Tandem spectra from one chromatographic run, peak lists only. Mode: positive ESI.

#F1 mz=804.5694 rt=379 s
strong (>30%): 99.0780 117.0875 175.1315 186.1220 215.1444 273.1892 389.2456 447.2887 801.5724 802.8785

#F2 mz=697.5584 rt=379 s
strong (>30%): 697.5583
medium (5-30%): 695.5419
weak (<5%): 169.1235 251.1638 425.3855 539.3997 694.4507 694.5078 695.4755 695.9174

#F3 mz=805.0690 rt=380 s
strong (>30%): 115.0712 117.0879 175.1293 185.1138 186.1226 215.1459 233.1773 244.1655 302.2076 563.3723

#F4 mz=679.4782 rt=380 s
strong (>30%): 337.1053 365.1364
medium (5-30%): 157.1192 175.1334 273.1896 338.1086 366.1410 389.2475 438.2870 467.3108

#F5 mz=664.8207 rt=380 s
strong (>30%): 99.0755 108.0822 117.0872 175.1285 495.2651 551.3281 552.3334 607.3914
medium (5-30%): 137.1041 439.2106

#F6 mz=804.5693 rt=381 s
strong (>30%): 117.0876 157.1200 175.1314 186.1227 215.1439 233.1732 244.1655 273.1872 302.2076 447.2952

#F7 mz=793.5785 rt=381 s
strong (>30%): 108.0820 115.0715 117.0874 137.1046 166.1250 175.1308 233.1747 291.2182
medium (5-30%): 204.1523 262.1958

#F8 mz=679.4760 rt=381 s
strong (>30%): 337.1057 365.1372
medium (5-30%): 186.1204 267.1750 338.1092 366.1385 438.2906 467.3083 554.3731 677.4924

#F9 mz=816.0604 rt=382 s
strong (>30%): 816.0606
medium (5-30%): 814.5519
weak (<5%): 117.0867 175.1288 505.3345 621.4249 795.5421 813.0831 813.5886 814.0867

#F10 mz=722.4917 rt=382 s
strong (>30%): 607.3924 663.4548 664.4561
medium (5-30%): 117.0881 175.1315 495.2664 551.3307 608.3927 665.4586 685.4341

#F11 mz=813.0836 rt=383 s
strong (>30%): 175.1313 186.1212 244.1672 389.2506 447.2882 505.3360 563.3847 621.4107 679.4639 813.0854

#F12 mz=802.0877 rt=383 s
strong (>30%): 117.0869 175.1308 186.1230 215.1453 244.1656 273.1873 302.2073 505.3323 563.3776 800.5367

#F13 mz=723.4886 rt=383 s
strong (>30%): 551.3281 607.3923 663.4541 664.4556
medium (5-30%): 117.0872 439.2048 495.2640 608.3978 665.4590 685.4343

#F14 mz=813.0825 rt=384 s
strong (>30%): 215.1452 621.4215 652.5824 679.4612 813.0856
medium (5-30%): 175.1319 233.1759 331.2309 737.5023 810.5922

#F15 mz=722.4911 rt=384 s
strong (>30%): 607.3911 663.4529 664.4572
medium (5-30%): 117.0883 495.2659 551.3294 552.3318 608.3950 665.4611 685.4343

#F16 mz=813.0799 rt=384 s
strong (>30%): 186.1200 273.1895 505.3366 563.3803 737.4996 813.0799
medium (5-30%): 175.1319 302.2124 389.2503 634.5744

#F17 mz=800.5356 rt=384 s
strong (>30%): 117.0875 157.1189 175.1301 186.1213 215.1445 244.1655 273.1872 447.2958 797.6110 800.5370

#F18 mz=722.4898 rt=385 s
strong (>30%): 663.4543 664.4566
medium (5-30%): 117.0873 175.1310 495.2676 551.3279 607.3923 608.3948 665.4613 685.4365

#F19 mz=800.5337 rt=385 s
strong (>30%): 117.0877 157.1017 175.1317 215.1446 244.1642 389.2521 563.3776 797.6088 798.6138 800.5371

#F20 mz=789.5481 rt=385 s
strong (>30%): 108.0825 115.0718 117.0875 137.1052 157.1193 166.1252 175.1313 204.1536 233.1729 291.2169

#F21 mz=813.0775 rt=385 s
strong (>30%): 175.1311 244.1683 652.5851 813.0860
medium (5-30%): 101.0917 176.1359 186.1192 505.3253 679.4561 804.5699

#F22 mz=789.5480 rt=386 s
strong (>30%): 99.0760 101.0920 108.0824 117.0873 157.1181 166.1268 175.1305 233.1759 291.2169
medium (5-30%): 115.0702

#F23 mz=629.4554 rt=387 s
strong (>30%): 81.0278 115.1085 117.0873 173.1520 185.1310 214.1519
medium (5-30%): 175.1293 243.1688 325.2741 371.2401

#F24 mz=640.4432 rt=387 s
strong (>30%): 640.4430
medium (5-30%): 325.1941 620.5383 637.5000 637.5402 638.4706
weak (<5%): 115.0721 405.3631 423.3444 638.6073

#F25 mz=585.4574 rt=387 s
strong (>30%): 411.3623 412.3663 558.0172
medium (5-30%): 117.0871 125.0934 261.2423 278.0629 291.1548 409.3406 583.4620

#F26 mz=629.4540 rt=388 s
strong (>30%): 115.1078 173.1516 185.1318 214.1540 243.1752 627.5024
medium (5-30%): 81.0268 117.0888 272.1939 487.3228

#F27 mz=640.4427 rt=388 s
strong (>30%): 640.4417
medium (5-30%): 325.2016 337.1047 637.5149 638.4936
weak (<5%): 99.0776 411.3629 423.3656 637.4307 638.4509

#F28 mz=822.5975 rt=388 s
strong (>30%): 108.0822 115.0718 117.0885 137.1052 166.1258 175.1316 195.1485 233.1772 262.1936 349.2619

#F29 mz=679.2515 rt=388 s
strong (>30%): 337.1042 365.1367
medium (5-30%): 101.0935 159.1221 186.1228 338.1102 366.1350 496.3325 663.4584 677.4740

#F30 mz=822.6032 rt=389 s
strong (>30%): 99.0760 108.0823 117.0871 175.1314 233.1738 291.2162
medium (5-30%): 137.1025 157.1214 166.1239 262.1972

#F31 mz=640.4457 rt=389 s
strong (>30%): 640.4443
medium (5-30%): 155.1017 175.1345 295.1915 311.3043 325.2087 337.1041 423.3732 637.4476 637.4993

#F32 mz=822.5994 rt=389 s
strong (>30%): 117.0870 175.1322 233.1741 291.2108
medium (5-30%): 87.0397 99.0752 101.0917 115.0700 157.1184 166.1257

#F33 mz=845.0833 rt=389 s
strong (>30%): 843.5822 845.0809
medium (5-30%): 175.1300 841.5855 841.9136 842.1031 842.2489 842.5996
weak (<5%): 365.1342 843.0942

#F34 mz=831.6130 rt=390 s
strong (>30%): 115.0704 175.1309 186.1217 215.1455 273.1843 302.2073 831.6201
medium (5-30%): 117.0877 447.2970 830.0538

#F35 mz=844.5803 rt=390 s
strong (>30%): 844.5790
medium (5-30%): 841.5867 841.9144 842.2449 842.5974
weak (<5%): 244.1663 365.1367 679.4479 842.1021 843.0679

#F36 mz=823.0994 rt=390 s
strong (>30%): 108.0838 115.0717 117.0873 137.1046 166.1267 175.1307 233.1734 262.1962 291.2158
medium (5-30%): 204.1536

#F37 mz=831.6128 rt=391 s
strong (>30%): 117.0865 215.1455 244.1661 273.1877 302.2094 447.2931 621.4187 829.5571 830.0567 831.6160

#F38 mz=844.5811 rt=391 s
strong (>30%): 844.5792
medium (5-30%): 842.1057 842.5999
weak (<5%): 117.0882 175.1323 273.1849 621.4212 841.6096 841.9160 842.2446

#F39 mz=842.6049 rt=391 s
strong (>30%): 99.0754 389.2489 447.3035 842.6000
medium (5-30%): 186.1225 244.1664 679.4594 833.5908 839.5440 840.5784

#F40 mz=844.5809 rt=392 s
strong (>30%): 844.5808
medium (5-30%): 842.1052 842.6000
weak (<5%): 117.0868 273.1866 563.3732 841.5874 841.9141 842.2466 843.0525

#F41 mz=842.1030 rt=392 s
strong (>30%): 117.0869 175.1308 186.1239 302.2032 563.3758 679.4602 839.6218 842.1043
medium (5-30%): 447.2988 621.4140

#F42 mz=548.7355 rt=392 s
strong (>30%): 108.0821 115.0723 117.0877 137.1032 175.1299 233.1746
medium (5-30%): 87.0384 157.1218 166.1276 337.1029

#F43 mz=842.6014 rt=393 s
strong (>30%): 842.6003
medium (5-30%): 101.0928 175.1334 273.1843 389.2516 505.3292 525.3589 563.3733 679.4629 737.4924

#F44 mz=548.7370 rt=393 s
strong (>30%): 108.0812 117.0867 175.1305
medium (5-30%): 87.0390 115.0717 137.1041 166.1256 195.1462 233.1710 337.1088

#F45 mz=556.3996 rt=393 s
strong (>30%): 108.0810 553.4456 554.4491
medium (5-30%): 81.0249 87.0395 99.0767 117.0881 389.2638 397.3446 411.3685

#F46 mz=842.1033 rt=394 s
strong (>30%): 842.1033
medium (5-30%): 175.1294 233.1726 273.1878 331.7334 447.2989 563.3802 679.4546 737.5042 839.6220

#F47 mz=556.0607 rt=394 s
strong (>30%): 108.0825 411.3617 553.4462 554.4449
medium (5-30%): 81.0245 101.0909 117.0880 137.1041 166.1245 412.3647

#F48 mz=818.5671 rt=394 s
strong (>30%): 99.0760 108.0815 117.0880 137.1032 175.1308 233.1753
medium (5-30%): 115.0735 166.1246 204.1523 291.2169

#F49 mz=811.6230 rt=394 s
strong (>30%): 811.6255
medium (5-30%): 87.0384 99.0755 108.0818 117.0866 166.1264 175.1318 233.1694 809.6052
weak (<5%): 157.1268

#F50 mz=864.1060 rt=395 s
strong (>30%): 101.0920 117.0889 157.1029 175.1298 186.1226 244.1678 273.1872 291.2212 302.2061 331.2287

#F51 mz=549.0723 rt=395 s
strong (>30%): 99.0746 108.0829 117.0882 175.1296 262.2526
medium (5-30%): 137.1029 166.1231 233.1746 298.3420 546.3945

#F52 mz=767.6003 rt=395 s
strong (>30%): 767.6013
medium (5-30%): 117.0886 175.1304 195.1471 307.2626 764.1865 764.5222 764.8640 765.1932 765.5834

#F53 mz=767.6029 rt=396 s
strong (>30%): 767.6010
medium (5-30%): 175.1320 307.2672 764.1912 764.5236 764.8622 765.5787
weak (<5%): 115.0721 177.1123 765.2035

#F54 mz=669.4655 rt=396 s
strong (>30%): 669.4626
medium (5-30%): 108.0802 117.0880 175.1295 215.1496 365.1352 366.1436 666.5353 666.5792 667.5429

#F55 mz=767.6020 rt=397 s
strong (>30%): 767.6017
medium (5-30%): 108.0815 764.1898 764.5276 764.8706 765.5859
weak (<5%): 227.2004 307.2642 308.2676 765.1949

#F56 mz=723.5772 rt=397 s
strong (>30%): 723.5752
medium (5-30%): 108.0822 115.0712 117.0853 227.1999 233.1744 551.3222 663.4543 664.4597 721.5582

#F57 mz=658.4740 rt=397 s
strong (>30%): 81.0249 115.1086 173.1529 175.1319 214.1559 233.1721 243.1756 655.5103 656.5083
medium (5-30%): 185.1333

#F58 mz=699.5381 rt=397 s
strong (>30%): 699.5377
medium (5-30%): 696.5574 697.5286 697.5570
weak (<5%): 99.0790 227.2069 267.1751 495.3198 553.3613 696.5915

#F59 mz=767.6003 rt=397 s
strong (>30%): 767.6014
medium (5-30%): 99.0776 175.1286 307.2587 764.1974 764.5266 764.8580 765.5336 765.5862
weak (<5%): 763.8535

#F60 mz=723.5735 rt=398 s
strong (>30%): 723.5735
medium (5-30%): 117.0867 175.1288 307.2617 607.3955 663.4500 664.4552 721.5539
weak (<5%): 108.0825 233.1773

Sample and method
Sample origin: Homo sapiens
MS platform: maXis
Run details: material: skin; clinical group: healthy
Data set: DrugMetabolism
Accession: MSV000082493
